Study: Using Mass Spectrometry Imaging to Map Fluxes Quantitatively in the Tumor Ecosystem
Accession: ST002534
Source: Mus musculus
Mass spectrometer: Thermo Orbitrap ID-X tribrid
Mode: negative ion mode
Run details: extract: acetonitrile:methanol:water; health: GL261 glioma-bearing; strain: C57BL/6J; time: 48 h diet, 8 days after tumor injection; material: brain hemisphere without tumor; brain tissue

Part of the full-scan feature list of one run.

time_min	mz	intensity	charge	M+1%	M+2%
6.59	78.959	1.1e5	-	-	-
6.59	371.070	6.6e4	1	12	-
6.59	115.004	5.2e4	1	5	-
6.59	156.030	5.1e4	1	8	-
6.59	175.038	4.4e4	1	12	-
6.59	112.040	3.6e4	1	7	-
6.59	532.157	3.2e4	1	13	-
6.62	174.039	1.1e6	1	6	13
6.62	103.040	2.2e5	-	-	-
6.62	91.022	1.3e5	-	-	-
6.62	371.072	7.7e4	-	-	-
6.68	89.025	9.2e4	-	-	-
6.71	94.981	3.7e5	-	-	-
6.74	104.035	7.1e4	-	-	-
6.77	117.019	6.6e5	1	2	1
6.77	78.959	1.4e5	-	-	-
6.77	117.018	1.1e5	1	15	5
6.80	237.062	3.8e4	1	6	-
6.80	214.045	3.7e4	-	-	-
6.80	146.046	3.7e4	-	-	-
6.83	214.049	5.3e5	1	5	1
6.83	103.040	2.1e5	1	4	3
6.83	76.970	1.2e5	-	-	-
6.83	323.029	1.0e5	1	7	-
6.86	133.013	1.3e5	-	-	-
6.86	229.012	9.6e4	1	4	-
6.89	147.030	6.2e5	1	5	1
6.89	225.100	1.5e5	1	7	-
6.89	134.017	4.9e4	1	2	-
6.89	129.019	4.6e4	-	-	-
6.96	89.025	1.5e5	1	3	74
6.99	558.064	1.4e5	1	10	2
6.99	134.018	1.2e5	1	1	-
6.99	75.009	3.5e4	-	-	-
7.02	145.014	6.5e4	1	4	-
7.05	96.970	1.5e5	-	-	-
7.05	347.040	1.5e5	1	6	1
7.05	606.076	1.3e5	1	11	-
7.09	94.981	2.4e5	-	-	-
7.09	78.958	1.6e5	1	1	4
